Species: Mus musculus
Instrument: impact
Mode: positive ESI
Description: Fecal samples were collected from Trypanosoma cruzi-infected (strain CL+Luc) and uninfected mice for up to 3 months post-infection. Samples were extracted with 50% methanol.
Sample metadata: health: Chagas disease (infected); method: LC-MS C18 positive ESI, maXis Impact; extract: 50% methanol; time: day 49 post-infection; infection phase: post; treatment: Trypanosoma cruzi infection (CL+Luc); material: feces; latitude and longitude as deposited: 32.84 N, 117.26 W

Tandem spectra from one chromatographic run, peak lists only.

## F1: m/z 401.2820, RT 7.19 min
206.1305 | 5
205.1253 | 14
192.1129 | 7
191.1104 | 38
189.0955 | 5
177.0950 | 10
152.0833 | 14
151.0791 | 100
135.1205 | 6
109.1054 | 6

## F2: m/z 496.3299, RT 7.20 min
494.3587 | 42
493.3426 | 54
467.8104 | 81
467.3134 | 66
229.1584 | 41
155.0140 | 100
117.0938 | 48
116.0739 | 49
98.9888 | 57
86.0994 | 49

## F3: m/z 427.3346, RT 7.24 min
357.2332 | 6
339.2225 | 6
205.1264 | 5
191.1095 | 22
177.0964 | 5
175.1147 | 6
152.0824 | 11
151.0793 | 100
135.1200 | 4
135.0835 | 5

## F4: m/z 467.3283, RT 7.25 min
318.2513 | 19
317.2472 | 100
194.1319 | 7

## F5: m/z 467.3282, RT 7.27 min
465.2978 | 6
318.2518 | 20
317.2474 | 100
194.1303 | 8
149.1006 | 6

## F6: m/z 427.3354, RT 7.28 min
339.2266 | 5
205.1252 | 12
191.1095 | 23
177.0938 | 6
165.0942 | 11
152.0829 | 11
151.0790 | 100
135.1195 | 5

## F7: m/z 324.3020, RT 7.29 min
307.2695 | 30
306.2816 | 89
186.2248 | 21
161.1362 | 16
147.1206 | 22
135.1208 | 19
133.1056 | 28
123.1215 | 22
121.1053 | 23
119.0897 | 18
109.1054 | 59
107.0896 | 24
105.0739 | 24
95.0900 | 100
93.0747 | 29
91.0591 | 18
83.0898 | 16
81.0749 | 81
79.0597 | 23
69.0756 | 14
67.0594 | 28
62.0666 | 14

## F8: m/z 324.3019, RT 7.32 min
307.2681 | 26
306.2820 | 68
186.2256 | 52
161.1353 | 13
147.1214 | 18
135.1208 | 18
133.1046 | 25
123.1204 | 17
121.1060 | 21
119.0897 | 22
109.1059 | 54
107.0901 | 23
105.0748 | 19
98.0644 | 13
95.0901 | 100
93.0744 | 24
91.0587 | 27
81.0752 | 79
79.0596 | 28
69.0756 | 13
67.0598 | 31
62.0663 | 19

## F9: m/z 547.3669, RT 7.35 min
545.3441 | 37
541.3405 | 27
523.3320 | 39
518.8566 | 46
511.3294 | 31
505.3284 | 28
491.2780 | 34
487.3260 | 35
375.1949 | 26
369.3514 | 44
317.1646 | 29
274.1289 | 28
236.0809 | 36
175.1355 | 100
159.0320 | 26
157.1271 | 68
141.0249 | 45
117.0957 | 80
108.0864 | 27
103.0431 | 31
99.0851 | 55
87.0488 | 50

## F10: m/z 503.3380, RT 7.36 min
501.3550 | 32
500.3759 | 14
468.8241 | 5
468.3133 | 21
467.8174 | 46
467.3094 | 100
369.3544 | 16
259.1450 | 8
230.1205 | 7
201.1663 | 6
201.1002 | 9
194.1118 | 8
164.0391 | 6
151.0779 | 8
135.1205 | 7
131.0733 | 9
123.1191 | 9
122.0315 | 7
117.0969 | 6
109.1055 | 10
105.0756 | 7
95.0925 | 6

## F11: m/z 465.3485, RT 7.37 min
463.2926 | 14
427.3586 | 28
381.2741 | 29
317.2495 | 27
313.2172 | 24
312.3270 | 28
295.3222 | 16
294.3181 | 100
268.2626 | 10
175.1159 | 12
173.1381 | 12
165.0930 | 49
151.0806 | 24
149.1381 | 16
149.1003 | 61
121.1049 | 11

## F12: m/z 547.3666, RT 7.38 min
545.3723 | 19
544.3627 | 10
519.3488 | 14
518.8490 | 10
518.3495 | 21
511.3435 | 13
491.2765 | 22
487.2865 | 10
236.0780 | 19
184.0772 | 100
117.0952 | 21
108.0895 | 10
104.1101 | 20
103.0448 | 24
99.0852 | 9
87.0483 | 9
81.0775 | 10

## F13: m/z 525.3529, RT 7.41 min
496.8527 | 8
496.3279 | 10
489.3263 | 15
479.2808 | 7
447.2438 | 7
389.2193 | 7
341.3074 | 11
313.2052 | 6
184.0765 | 100
184.0473 | 7
131.0774 | 10
117.0969 | 10
107.0906 | 6
104.1116 | 7
103.0438 | 6
95.0905 | 8

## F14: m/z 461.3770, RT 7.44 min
459.3298 | 6
426.3484 | 6
425.3420 | 5
268.2694 | 5
205.1247 | 10
191.1144 | 4
189.1708 | 4
189.1320 | 5
177.0947 | 7
175.1195 | 5
166.0977 | 7
165.0945 | 100
163.1147 | 5
161.1384 | 4
151.0794 | 7
149.1359 | 5
149.0985 | 11
123.1224 | 7
121.1051 | 6
119.0878 | 6
107.0895 | 6
95.0894 | 9

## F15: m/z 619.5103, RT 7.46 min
585.3940 | 5
584.8851 | 8
584.3836 | 17
558.0121 | 6
540.0081 | 17
477.9904 | 6
475.9997 | 4
322.2465 | 24
321.2428 | 100
131.0746 | 13

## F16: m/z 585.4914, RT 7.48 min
583.8575 | 27
583.3577 | 46
567.4636 | 7
547.8479 | 8
547.3486 | 9
297.2450 | 24
280.2389 | 21
279.2344 | 100
261.2233 | 29
253.2195 | 8
243.2120 | 9
235.2111 | 9
217.1990 | 6
165.1290 | 7
161.1363 | 8
135.1209 | 10
131.0748 | 23
123.1205 | 11
121.1048 | 7
109.1048 | 9
103.0807 | 6
95.0900 | 10

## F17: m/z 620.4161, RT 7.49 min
585.3861 | 25
584.8852 | 33
584.3831 | 47
559.0239 | 9
558.0203 | 40
541.0072 | 12
540.0065 | 100
477.9930 | 26
475.9958 | 27
457.9776 | 11
455.9890 | 18
415.9742 | 14
413.9764 | 20
393.9776 | 13
331.9525 | 16
322.2451 | 22
321.2430 | 82
175.1369 | 22
131.0741 | 43
117.0957 | 27
103.0439 | 11
99.0852 | 11

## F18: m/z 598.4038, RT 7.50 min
569.3709 | 12
563.3797 | 10
562.8749 | 65
562.3729 | 100
486.2707 | 13
463.2740 | 13
462.2667 | 52
403.3556 | 16
337.2493 | 14
279.2356 | 21
233.1772 | 17
208.0654 | 10
175.1373 | 47
157.1077 | 11
131.0733 | 51
123.0485 | 10
121.1070 | 10
117.0941 | 57
115.0790 | 9
108.0918 | 9
103.0417 | 11
87.0485 | 17

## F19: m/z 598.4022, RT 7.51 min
569.8819 | 29
569.3760 | 21
562.8747 | 56
562.3698 | 100
535.3039 | 14
463.2770 | 31
462.2701 | 84
419.2205 | 14
403.3617 | 35
361.1850 | 15
338.2511 | 14
337.2532 | 36
319.2434 | 15
233.1752 | 25
213.1649 | 16
186.1299 | 14
175.1370 | 71
165.0968 | 14
157.1266 | 24
131.0732 | 44
117.0943 | 65
108.0872 | 23

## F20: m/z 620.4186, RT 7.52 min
591.3894 | 29
584.8881 | 17
584.3853 | 20
558.0211 | 50
541.0107 | 11
540.0063 | 100
477.9924 | 50
475.9966 | 19
455.9888 | 21
415.9771 | 24
413.9792 | 17
393.9669 | 25
331.9500 | 13
321.2403 | 22
233.1823 | 14
175.1351 | 30
157.1245 | 17
131.0736 | 13
117.0963 | 57
115.0769 | 10
103.0406 | 22
87.0484 | 19

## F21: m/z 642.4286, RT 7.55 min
623.3549 | 41
613.9161 | 67
613.4125 | 76
606.9022 | 53
606.3912 | 32
565.3248 | 28
542.2493 | 56
527.3318 | 44
507.2669 | 46
365.2010 | 36
343.2227 | 30
333.1515 | 51
233.1774 | 33
214.1480 | 56
196.1382 | 77
175.1364 | 61
133.0850 | 39
131.0729 | 33
117.0960 | 100
117.0764 | 35
115.0773 | 39
103.0418 | 36

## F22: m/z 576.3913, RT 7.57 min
549.3242 | 58
547.8680 | 53
547.3612 | 78
540.3638 | 28
491.2838 | 38
433.2451 | 44
389.2545 | 23
375.1948 | 30
276.0675 | 38
235.2129 | 26
233.1795 | 28
175.1379 | 89
157.1250 | 45
131.0737 | 24
117.0946 | 100
115.0821 | 23
108.0906 | 75
103.0432 | 35
99.0856 | 61
87.0489 | 66
79.0695 | 26
59.0561 | 22

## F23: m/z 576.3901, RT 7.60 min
550.3333 | 37
549.3325 | 38
548.3710 | 30
547.8665 | 82
547.3639 | 74
433.2426 | 37
375.1990 | 73
317.1594 | 33
277.0779 | 30
276.0655 | 72
233.1760 | 49
226.0860 | 33
217.1991 | 28
175.1351 | 77
157.1276 | 49
137.1134 | 30
117.0958 | 100
115.0786 | 27
108.0896 | 46
103.0437 | 57
99.0834 | 56
87.0480 | 27

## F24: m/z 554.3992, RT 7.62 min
525.3594 | 75
518.3594 | 31
505.2984 | 32
389.2689 | 29
389.2180 | 28
273.1340 | 30
175.1379 | 45
137.1137 | 28
117.0942 | 100
108.0909 | 38
106.0687 | 35
99.0861 | 50
87.0491 | 79
81.0373 | 30

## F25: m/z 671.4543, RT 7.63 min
669.4335 | 12
668.3935 | 9
636.4200 | 47
635.9182 | 55
635.4165 | 93
319.1845 | 9
231.1186 | 9
189.1133 | 10
175.1356 | 17
131.0732 | 100
117.0950 | 24
103.0794 | 15

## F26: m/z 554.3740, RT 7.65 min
525.8581 | 53
525.3528 | 100
331.2023 | 19
133.0900 | 29
131.0774 | 19
117.0973 | 33
117.0599 | 20
115.0818 | 20
89.0670 | 17
87.0487 | 25

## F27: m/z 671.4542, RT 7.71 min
669.4278 | 27
643.4346 | 44
642.9277 | 34
642.4242 | 35
635.4211 | 21
565.3187 | 20
507.2728 | 27
348.2866 | 54
331.2127 | 21
233.1766 | 36
187.1015 | 18
176.1407 | 18
175.1376 | 99
157.1255 | 35
157.1066 | 28
137.1106 | 50
133.0938 | 31
117.0951 | 100
108.0904 | 49
103.0428 | 30
99.0856 | 36
87.0505 | 59

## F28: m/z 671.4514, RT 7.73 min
642.4266 | 4
349.2929 | 20
348.2898 | 100
175.1358 | 5
117.0940 | 5

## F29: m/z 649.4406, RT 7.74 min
647.4384 | 31
646.4600 | 21
620.9188 | 33
620.4125 | 46
405.2070 | 27
348.2904 | 35
347.1698 | 19
335.2557 | 24
326.3070 | 34
321.2411 | 45
233.1782 | 37
175.1353 | 55
157.1256 | 36
157.1071 | 25
137.1115 | 46
131.0737 | 33
117.0944 | 100
115.0786 | 22
108.0905 | 59
103.0428 | 29
99.0853 | 33
87.0498 | 33

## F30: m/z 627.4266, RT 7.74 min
624.0347 | 38
598.3988 | 31
591.8924 | 19
591.3887 | 17
535.3067 | 21
477.2658 | 20
419.2239 | 31
361.1822 | 17
348.2901 | 75
313.1981 | 17
233.1780 | 36
175.1360 | 62
157.1258 | 38
147.0701 | 15
137.1117 | 37
131.0752 | 18
117.0946 | 100
115.0796 | 15
108.0909 | 42
103.0430 | 24
99.0851 | 30
87.0487 | 46

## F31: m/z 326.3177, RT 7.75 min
310.2863 | 12
309.2822 | 76
308.2975 | 100
265.2570 | 5
247.2450 | 11
163.1532 | 6
149.1366 | 14
135.1208 | 26
121.1052 | 33
111.1196 | 11
109.1053 | 26
107.0893 | 22
98.0657 | 7
97.1071 | 13
95.0899 | 35
93.0740 | 29
83.0902 | 34
81.0754 | 13
79.0592 | 14
69.0758 | 19
67.0598 | 6
62.0661 | 16

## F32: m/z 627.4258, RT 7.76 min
624.0411 | 43
598.9153 | 40
598.3998 | 41
593.3506 | 29
535.3129 | 42
477.2725 | 32
419.2232 | 30
371.2395 | 32
361.1842 | 31
348.2889 | 32
331.2087 | 32
233.1787 | 61
175.1363 | 81
157.1261 | 76
157.1079 | 40
137.1097 | 26
117.0955 | 100
115.0791 | 24
108.0904 | 95
103.0438 | 36
99.0840 | 45
87.0491 | 55

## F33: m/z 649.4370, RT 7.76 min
647.4470 | 55
646.4681 | 30
646.4229 | 26
638.3779 | 27
637.3781 | 41
621.4130 | 37
620.9103 | 41
620.4108 | 59
579.3348 | 44
521.2979 | 43
463.2523 | 55
405.2056 | 34
347.1752 | 45
289.1278 | 26
233.1785 | 43
176.1379 | 26
175.1361 | 93
157.1261 | 47
117.0943 | 100
108.0873 | 35
103.0427 | 51
87.0489 | 30

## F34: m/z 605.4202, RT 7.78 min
603.4340 | 5
602.3755 | 5
576.8962 | 5
576.3861 | 10
491.2767 | 6
433.2404 | 8
431.3882 | 12
375.2021 | 7
233.1752 | 7
177.1241 | 5
175.1366 | 20
166.0984 | 7
165.0943 | 100
157.1272 | 21
137.1117 | 6
117.0944 | 20
115.0792 | 12
108.0891 | 21
103.0428 | 15
101.1005 | 6
99.0849 | 27
87.0480 | 21

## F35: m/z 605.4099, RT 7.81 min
602.3699 | 12
577.3958 | 8
576.8857 | 12
576.3863 | 19
549.3257 | 16
547.6912 | 12
433.2401 | 19
431.3939 | 16
375.2055 | 9
331.2317 | 8
317.1588 | 13
233.1789 | 14
175.1382 | 28
166.0980 | 14
165.0938 | 100
157.1222 | 13
117.0940 | 34
115.0785 | 18
108.0901 | 19
103.0433 | 18
99.0856 | 13
87.0503 | 31

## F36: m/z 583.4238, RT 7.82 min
554.8806 | 34
554.3728 | 63
547.3646 | 26
233.1825 | 33
175.1397 | 57
161.0863 | 29
157.1251 | 74
137.1083 | 49
132.1083 | 62
131.0754 | 43
117.0935 | 95
115.0795 | 27
108.0903 | 77
99.0843 | 37
87.0470 | 100

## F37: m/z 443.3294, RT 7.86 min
205.1259 | 9
192.1125 | 5
191.1098 | 28
177.0932 | 5
165.0952 | 5
163.1504 | 4
152.0829 | 10
151.0793 | 100
149.0995 | 36
121.1056 | 6
109.1065 | 7
107.0891 | 5

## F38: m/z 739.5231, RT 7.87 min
737.9910 | 27
737.4860 | 36
624.4384 | 6
478.3725 | 6
477.3691 | 13
461.3624 | 7
460.3622 | 37
459.3589 | 100
365.2909 | 5
364.2869 | 21
346.2761 | 20
336.2901 | 7
264.1452 | 18
263.1413 | 100
261.1619 | 14
233.1668 | 28
121.0886 | 8
120.0847 | 62
117.0946 | 8
117.0800 | 7
116.0747 | 50
86.1009 | 70

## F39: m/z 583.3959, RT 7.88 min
569.2012 | 19
563.3477 | 28
554.8889 | 27
554.3794 | 100
528.3419 | 23
528.0204 | 20
505.3007 | 34
481.2635 | 28
389.2081 | 21
331.2013 | 35
233.1729 | 20
175.1338 | 34
131.0732 | 45
117.0952 | 59

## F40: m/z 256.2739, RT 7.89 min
200.2041 | 12
186.1847 | 7
172.1729 | 8
158.1587 | 8
144.1421 | 19
130.1248 | 13
123.1239 | 7
116.1102 | 21
103.0983 | 6
102.0958 | 85
100.0797 | 15
97.1079 | 9
95.0878 | 6
89.0841 | 8
88.0808 | 100
85.1051 | 7
83.0908 | 8
74.0655 | 19
71.0560 | 9
69.0741 | 8

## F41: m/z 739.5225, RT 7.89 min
737.9902 | 79
737.4870 | 100
625.4362 | 6
624.4344 | 8
477.3706 | 10
461.3624 | 6
460.3627 | 30
459.3596 | 83
364.2849 | 19
346.2791 | 16
264.1447 | 17
263.1414 | 96
261.1647 | 17
234.1721 | 6
233.1692 | 28
175.1380 | 8
157.1267 | 7
120.0852 | 63
117.0957 | 13
116.0747 | 47
99.0848 | 6
86.1011 | 59

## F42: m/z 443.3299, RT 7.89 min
205.1257 | 28
192.1132 | 6
191.1099 | 37
190.0937 | 7
177.0943 | 7
165.0970 | 13
152.0823 | 7
151.0795 | 100
149.0994 | 16
135.1216 | 6
119.0876 | 4
109.1051 | 5

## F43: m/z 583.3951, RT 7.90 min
555.3826 | 29
554.8759 | 90
554.3790 | 100
175.1351 | 54
117.0922 | 24

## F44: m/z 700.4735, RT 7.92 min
681.4012 | 28
671.9414 | 28
671.4365 | 30
664.9406 | 22
623.3669 | 29
565.3220 | 35
507.2748 | 25
449.2287 | 19
389.2506 | 23
331.2151 | 24
313.2012 | 34
233.1781 | 60
186.1293 | 40
175.1376 | 98
166.1319 | 20
157.1253 | 38
137.1107 | 22
117.0950 | 100
115.0784 | 42
108.0901 | 51
99.0857 | 45
87.0474 | 45

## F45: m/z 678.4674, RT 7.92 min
675.4264 | 20
649.4355 | 32
642.4289 | 13
637.3848 | 13
579.3372 | 13
447.2959 | 14
405.2100 | 12
253.1329 | 13
233.1768 | 46
231.1603 | 12
215.1506 | 15
175.1357 | 74
157.1257 | 23
157.1056 | 14
147.0700 | 13
137.1106 | 24
117.0952 | 100
115.0804 | 20
108.0894 | 57
103.0443 | 26
99.0855 | 25
87.0495 | 56

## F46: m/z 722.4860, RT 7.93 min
693.9741 | 12
693.4586 | 25
447.2919 | 14
389.2563 | 17
327.2137 | 14
319.1363 | 12
291.2226 | 14
234.1830 | 15
233.1771 | 24
175.1348 | 61
157.1263 | 14
133.0902 | 16
131.0726 | 13
117.0953 | 100
115.0800 | 22
108.0900 | 12
103.0438 | 29
99.0838 | 16
89.0619 | 12
87.0504 | 13

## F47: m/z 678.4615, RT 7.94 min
676.4357 | 20
650.4387 | 16
649.9406 | 35
649.4367 | 36
637.3849 | 32
463.2547 | 30
447.2990 | 17
389.2559 | 23
347.1705 | 17
233.1785 | 32
186.1294 | 16
176.1410 | 19
175.1366 | 59
157.1265 | 32
131.0745 | 17
117.0949 | 100
115.0805 | 37
108.0900 | 26
103.0427 | 32
99.0855 | 38
87.0477 | 58
59.0552 | 20

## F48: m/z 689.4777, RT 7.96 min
686.9246 | 37
686.4255 | 78
685.9361 | 28
681.4107 | 39
623.3582 | 51
565.3195 | 53
507.2805 | 48
449.2378 | 24
391.1992 | 43
333.1500 | 29
282.2773 | 26
275.1133 | 24
233.1794 | 32
175.1360 | 56
158.0804 | 38
157.1278 | 20
117.0945 | 100
115.0791 | 33
108.0867 | 19
103.0433 | 41
99.0848 | 31
87.0486 | 32

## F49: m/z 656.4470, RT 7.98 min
651.3917 | 42
628.4319 | 25
627.9296 | 38
627.4196 | 38
593.3519 | 30
535.3116 | 27
477.2704 | 28
419.2316 | 50
361.1860 | 41
331.2101 | 27
313.2062 | 24
233.1778 | 40
175.1366 | 100
157.1252 | 39
157.1107 | 38
137.1115 | 27
117.0959 | 86
115.0789 | 34
108.0900 | 43
103.0421 | 22
99.0847 | 39
87.0486 | 46

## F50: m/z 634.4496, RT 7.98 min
631.4568 | 21
631.4175 | 20
607.3749 | 16
605.9050 | 29
605.4039 | 26
433.2451 | 14
375.2062 | 30
317.1578 | 18
233.1776 | 31
205.1091 | 22
175.1364 | 78
157.1269 | 77
137.1107 | 44
133.0915 | 16
117.0949 | 97
115.0795 | 17
108.0900 | 100
103.0417 | 31
101.0650 | 15
99.0849 | 60
87.0489 | 52
79.0703 | 17

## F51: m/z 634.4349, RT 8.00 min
631.4505 | 31
607.3660 | 29
606.4153 | 24
605.9156 | 55
605.4105 | 49
549.3306 | 21
447.2949 | 20
433.2455 | 21
389.2543 | 31
375.2003 | 33
313.1996 | 22
233.1774 | 51
175.1362 | 80
157.1259 | 42
157.1098 | 27
137.1115 | 22
117.0954 | 100
115.0803 | 37
108.0904 | 81
103.0429 | 59
99.0853 | 38
87.0490 | 51

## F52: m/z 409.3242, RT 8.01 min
205.1250 | 12
203.1803 | 9
203.1070 | 5
201.1664 | 5
191.1095 | 27
189.1628 | 5
177.0943 | 5
152.0830 | 13
151.0793 | 100
151.0465 | 4
149.1338 | 4
149.0998 | 12
147.1210 | 9
135.1208 | 6
133.1073 | 6
119.0900 | 4
109.1050 | 5
107.0902 | 9

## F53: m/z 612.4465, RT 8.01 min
610.3412 | 45
609.4018 | 22
609.3464 | 100
462.2694 | 23
291.2199 | 22
233.1712 | 19
175.1356 | 78
161.0914 | 19
157.1274 | 56
117.0942 | 70
115.0819 | 39
108.0898 | 61
103.0430 | 35
99.0845 | 47
87.0496 | 85
79.0694 | 25

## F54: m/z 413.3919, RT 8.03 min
203.1451 | 8
191.1087 | 5
190.1332 | 6
189.1307 | 44
175.1145 | 7
151.0792 | 10
150.1036 | 11
149.1001 | 100

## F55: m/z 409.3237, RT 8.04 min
407.1948 | 5
203.1402 | 6
191.1081 | 13
189.1298 | 47
175.1158 | 8
152.0831 | 9
151.0790 | 26
149.1000 | 100
147.1191 | 7
145.1074 | 6
135.0853 | 7
133.1039 | 6
121.1012 | 6
109.1057 | 8

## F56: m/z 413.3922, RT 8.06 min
203.1473 | 5
190.1349 | 7
189.1300 | 45
175.1120 | 4
174.1047 | 4
151.0792 | 13
150.1029 | 11
149.1001 | 100

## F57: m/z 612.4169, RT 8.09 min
610.3519 | 32
609.3394 | 95
583.8937 | 26
583.3969 | 55
552.3669 | 23
485.3647 | 51
484.3835 | 19
447.2658 | 21
389.2156 | 19
331.1804 | 30
279.2351 | 100
261.2184 | 35
175.1353 | 41
165.0925 | 24
140.0717 | 52
132.1060 | 20
117.0951 | 34
108.0898 | 19
99.0836 | 24

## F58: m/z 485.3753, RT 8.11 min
483.3773 | 21
483.3478 | 16
482.3665 | 4
322.2814 | 20
321.2786 | 100

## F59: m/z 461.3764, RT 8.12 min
444.3603 | 4
299.2374 | 6
219.1421 | 4
205.1260 | 18
203.1098 | 7
201.1351 | 4
191.1111 | 15
177.0948 | 11
166.0976 | 15
165.0951 | 100
163.1151 | 6
149.1000 | 11
135.1203 | 5
123.1200 | 5
109.1057 | 4
95.0901 | 4
81.0743 | 5

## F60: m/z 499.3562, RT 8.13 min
497.3646 | 100
497.3208 | 46
497.2790 | 88
483.3463 | 18
482.3457 | 17
481.3339 | 37
441.2139 | 28
321.2795 | 19

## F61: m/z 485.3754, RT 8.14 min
483.3830 | 100
482.3704 | 5
322.2839 | 5
321.2804 | 17

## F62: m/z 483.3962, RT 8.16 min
481.3679 | 100
481.2538 | 15
480.3164 | 10
465.3699 | 5
453.3776 | 11
451.3527 | 6
399.3269 | 12
331.2653 | 5
322.2822 | 10
321.2790 | 52

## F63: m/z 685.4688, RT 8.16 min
683.4916 | 21
656.9471 | 23
656.4410 | 35
593.3488 | 24
505.3358 | 19
477.2675 | 18
419.2263 | 38
389.2536 | 26
361.1891 | 23
233.1784 | 42
226.0373 | 18
176.1401 | 20
175.1364 | 68
166.1328 | 18
157.1265 | 55
137.1113 | 33
117.0943 | 100
115.0803 | 42
108.0906 | 42
103.0428 | 35
99.0852 | 20
87.0481 | 38
